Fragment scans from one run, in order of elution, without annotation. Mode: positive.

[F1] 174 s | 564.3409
235.090 27
237.008 42
403.962 26
469.982 38
486.940 26
498.173 27
501.192 32
539.101 50
547.338 100
548.353 30

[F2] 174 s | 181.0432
112.991 68
137.111 100
139.961 58
141.963 39
157.975 86
165.115 69
175.988 96
177.980 45

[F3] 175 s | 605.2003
242.159 21
249.112 47
353.048 23
399.112 23
432.145 21
442.160 40
443.163 100
483.068 24
513.168 21
602.727 23

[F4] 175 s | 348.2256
171.096 5
189.111 11
215.128 100
216.127 6
216.194 7
237.010 5
239.089 5
283.084 7
319.118 7
338.894 8

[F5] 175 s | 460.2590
249.110 100
269.001 71
271.100 63
279.133 83
295.086 63
309.917 79
386.089 62
429.255 84
440.163 80
442.161 66

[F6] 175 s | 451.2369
204.976 60
231.101 100
263.127 65
287.127 74
291.114 56
323.991 58
354.136 74
384.078 74
394.467 62
449.045 60

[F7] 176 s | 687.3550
175.037 30
197.069 35
267.155 100
267.190 37
312.131 22
332.179 26
335.370 23
390.354 35
479.566 29
540.194 22

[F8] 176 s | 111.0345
90.523 30
98.028 17
98.511 92
99.530 100

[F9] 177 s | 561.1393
174.084 51
210.085 54
255.126 67
362.091 61
444.969 81
458.955 53
531.157 57
558.205 57
559.180 100
559.253 59

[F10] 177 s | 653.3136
273.022 65
343.107 69
345.173 70
460.829 81
463.465 93
491.939 75
521.252 100
568.522 78
578.994 60
602.570 77

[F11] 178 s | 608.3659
89.058 19
133.086 32
158.020 17
239.160 16
503.915 19
591.356 100
592.363 32
605.221 47
606.093 21
606.216 30

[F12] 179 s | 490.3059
89.068 3
103.075 26
133.085 26
147.100 22
177.112 9
221.137 5
235.149 3
473.294 100
474.299 33
475.295 4

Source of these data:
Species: Homo sapiens
Instrument: maXis
Extract: ethanol-water 1:1
Method: C18 reverse phase, ESI positive, maXis
Clinical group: healthy
Material: facial skin swab
Project: Shiseido skin samples
